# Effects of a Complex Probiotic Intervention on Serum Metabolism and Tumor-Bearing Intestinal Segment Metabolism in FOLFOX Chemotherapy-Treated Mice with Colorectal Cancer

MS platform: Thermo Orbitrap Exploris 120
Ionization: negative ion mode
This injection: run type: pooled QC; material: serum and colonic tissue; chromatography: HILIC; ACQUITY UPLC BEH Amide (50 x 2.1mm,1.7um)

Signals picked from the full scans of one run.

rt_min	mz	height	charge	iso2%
1.79	300.038	1.6e5	-	-
1.79	287.062	1.5e5	-	-
1.80	977.586	2.0e6	1	-
1.80	473.115	1.0e6	1	-
1.80	915.620	1.0e6	1	-
1.80	993.619	9.0e5	-	-
1.80	871.527	6.0e5	-	-
1.80	289.066	5.0e5	-	-
1.80	275.022	4.9e5	-	-
1.80	392.118	4.4e5	-	-
1.80	963.574	4.4e5	1	-
1.80	693.380	4.4e5	-	-
1.80	155.020	4.2e5	-	-
1.80	243.134	4.1e5	-	-
1.80	347.108	2.7e5	-	-
1.80	843.537	2.5e5	-	-
1.80	714.352	2.3e5	-	-
1.80	402.042	2.2e5	-	-
1.80	636.422	2.2e5	-	-
1.80	225.016	1.9e5	-	-
1.80	966.589	1.8e5	-	-
1.80	415.305	1.8e5	-	-
1.81	517.281	1.5e6	-	-
1.81	448.281	1.3e6	1	-
1.81	777.381	1.3e6	1	-
1.81	180.999	1.2e6	-	-
1.81	923.586	9.3e5	1	-
1.81	524.331	5.8e5	-	-
1.81	502.292	5.0e5	-	-
1.81	652.309	4.9e5	-	-
1.81	855.498	4.5e5	1	-
1.81	169.061	4.1e5	-	-
1.81	536.333	3.8e5	-	-
1.81	921.568	3.7e5	-	-
1.81	700.384	3.5e5	-	-
1.81	955.612	3.4e5	-	-
1.81	581.320	3.3e5	-	-
1.81	596.284	3.2e5	-	-
1.81	95.280	2.9e5	-	-
1.81	112.040	2.7e5	-	-
1.81	72.993	2.5e5	-	-
1.81	224.032	2.4e5	-	-
1.81	255.046	2.4e5	-	-
1.81	975.571	2.3e5	-	-
1.81	272.070	2.3e5	-	-
1.81	114.936	2.3e5	-	-
1.81	104.034	2.2e5	-	-
1.81	673.321	2.1e5	-	-
1.81	214.108	2.1e5	-	-
1.81	161.035	2.1e5	-	-
1.81	294.077	1.9e5	-	-
1.81	178.994	1.8e5	-	-
1.82	951.571	1.7e6	1	26
1.82	499.277	1.5e6	-	-
1.82	518.284	1.4e6	1	-
1.82	196.001	1.1e6	-	-
1.82	190.017	7.8e5	-	-
1.82	109.040	6.4e5	-	-
1.82	144.030	5.9e5	-	-
1.82	627.323	4.3e5	-	-
1.82	931.611	4.1e5	1	-
1.82	118.014	2.1e5	-	-
1.82	179.031	2.0e5	-	-
1.82	153.981	1.8e5	-	-
1.83	616.344	1.3e6	1	-
1.83	838.556	1.3e6	1	-
1.83	897.571	1.2e6	1	-
1.83	534.257	8.5e5	1	-
1.83	808.507	5.7e5	-	-
1.83	488.089	5.6e5	-	-
1.83	1037.579	3.8e5	-	-
1.83	832.508	3.6e5	-	-
1.83	97.064	3.2e5	-	-
1.83	536.206	2.9e5	-	-
1.83	458.264	2.6e5	-	-
1.83	290.018	2.0e5	-	-
1.83	647.305	2.0e5	-	-
1.83	173.045	2.0e5	-	-
1.83	109.071	1.9e5	-	-
1.83	133.050	1.7e5	-	-
1.84	321.049	1.3e6	-	-
1.84	699.381	1.3e6	-	-
1.84	224.067	1.3e6	1	-
1.84	626.268	1.1e6	-	-
1.84	152.995	1.1e6	-	-
1.84	608.391	7.9e5	1	28
1.84	806.493	6.1e5	-	-
1.84	236.041	5.8e5	-	-
1.84	290.051	5.7e5	-	-
1.84	895.552	5.7e5	-	-
1.84	205.028	5.3e5	-	-
1.84	537.232	5.0e5	-	-
1.84	985.658	4.7e5	1	-
1.84	250.057	4.7e5	-	-
1.84	600.313	4.7e5	-	-
1.84	510.318	4.5e5	-	-
1.84	782.495	3.7e5	-	-
1.84	1037.645	3.5e5	-	-
1.84	962.561	3.4e5	-	-
1.84	630.362	3.4e5	-	-
1.84	330.023	3.1e5	-	-
1.84	84.009	3.0e5	-	-
1.84	494.240	2.8e5	-	-
1.84	180.077	2.8e5	-	-
1.84	174.022	2.3e5	-	-
1.84	358.197	2.0e5	-	-
1.84	294.030	1.8e5	-	-
1.84	276.035	1.8e5	-	-
1.84	115.998	1.6e5	-	-
1.85	574.298	1.9e6	1	-
1.85	610.296	1.7e6	1	-
1.85	476.276	1.3e6	1	-
1.85	250.950	1.3e6	-	-
1.85	586.298	1.2e6	-	-
1.85	275.008	1.0e6	-	-
1.85	521.259	9.6e5	1	-
1.85	362.049	9.5e5	-	-
1.85	957.627	8.4e5	1	-
1.85	261.090	6.6e5	-	-
1.85	414.125	6.6e5	-	-
1.85	606.375	4.9e5	1	-
1.85	784.508	4.1e5	-	-
1.85	261.054	4.0e5	-	-
1.85	367.098	3.3e5	-	-
1.85	297.096	2.7e5	-	-
1.85	215.018	2.1e5	-	-
1.85	293.036	2.1e5	-	-
1.85	777.573	2.0e5	-	-
1.85	120.969	1.6e5	-	-
1.85	173.986	1.5e5	-	-
1.87	788.541	2.1e6	1	12
1.87	786.526	1.6e6	1	-
1.87	341.014	1.5e6	-	-
1.87	558.331	1.4e6	1	33
1.87	130.014	1.1e6	-	-
1.87	534.354	6.2e5	-	-
1.87	556.317	5.8e5	-	-
1.87	158.082	3.5e5	-	-
1.87	119.034	3.2e5	-	-
1.87	696.369	2.4e5	-	-
1.87	219.174	1.6e5	-	-
1.88	441.087	1.4e6	-	-
1.88	583.335	1.1e6	-	-
1.88	560.283	1.1e6	-	-
1.88	457.060	7.5e5	-	-
1.88	807.498	6.4e5	-	-
1.88	508.339	4.3e5	-	-
1.88	658.356	3.9e5	-	-
1.88	760.510	3.2e5	-	-
1.88	670.355	2.9e5	-	-
1.88	624.384	2.8e5	-	-
1.88	758.495	2.1e5	-	-
1.88	389.289	2.0e5	-	-
1.88	126.030	1.9e5	-	-
1.89	325.105	2.0e6	1	-
1.89	432.222	1.6e6	1	-
1.89	788.418	1.6e6	-	-
1.89	506.323	1.5e6	1	-
1.89	687.185	1.3e6	1	-
1.89	281.050	1.2e6	-	-
1.89	263.039	1.1e6	-	-
1.89	352.123	1.0e6	-	-
1.89	280.066	7.7e5	-	-
1.89	730.376	7.3e5	-	-
1.89	349.075	7.1e5	-	-
1.89	241.057	6.3e5	-	-
1.89	914.435	5.7e5	-	-
1.89	972.440	4.6e5	1	-
1.89	366.104	3.1e5	-	-
1.89	786.402	2.9e5	-	-
1.89	494.323	2.5e5	-	-
1.89	594.411	1.6e5	-	-
1.90	303.049	1.7e6	-	-
1.90	571.128	1.4e6	1	-
1.90	557.134	1.2e6	1	-
1.90	235.108	9.1e5	-	-
1.90	573.104	9.0e5	1	-
1.90	504.307	6.6e5	1	-
1.90	305.046	5.7e5	-	-
1.90	825.214	5.0e5	1	-
1.90	282.082	2.9e5	-	-
1.90	380.088	2.9e5	-	-
1.90	768.356	2.0e5	-	-
1.91	1016.466	1.9e6	1	19
1.91	557.318	1.8e6	1	-
1.91	852.434	1.3e6	1	23
1.91	825.398	1.0e6	1	-
1.91	135.032	8.2e5	-	-
1.91	608.354	7.2e5	-	-
1.91	1071.312	6.6e5	1	-
1.91	798.379	5.2e5	-	-
1.91	363.187	4.3e5	-	-
1.91	300.191	4.1e5	-	-
1.91	841.187	4.1e5	-	-
1.91	1093.481	3.2e5	1	-
1.91	293.149	3.0e5	-	-
1.92	630.324	1.8e6	1	-
1.92	1042.519	1.1e6	1	-
1.92	221.011	9.7e5	-	-
1.92	1014.450	9.3e5	1	-
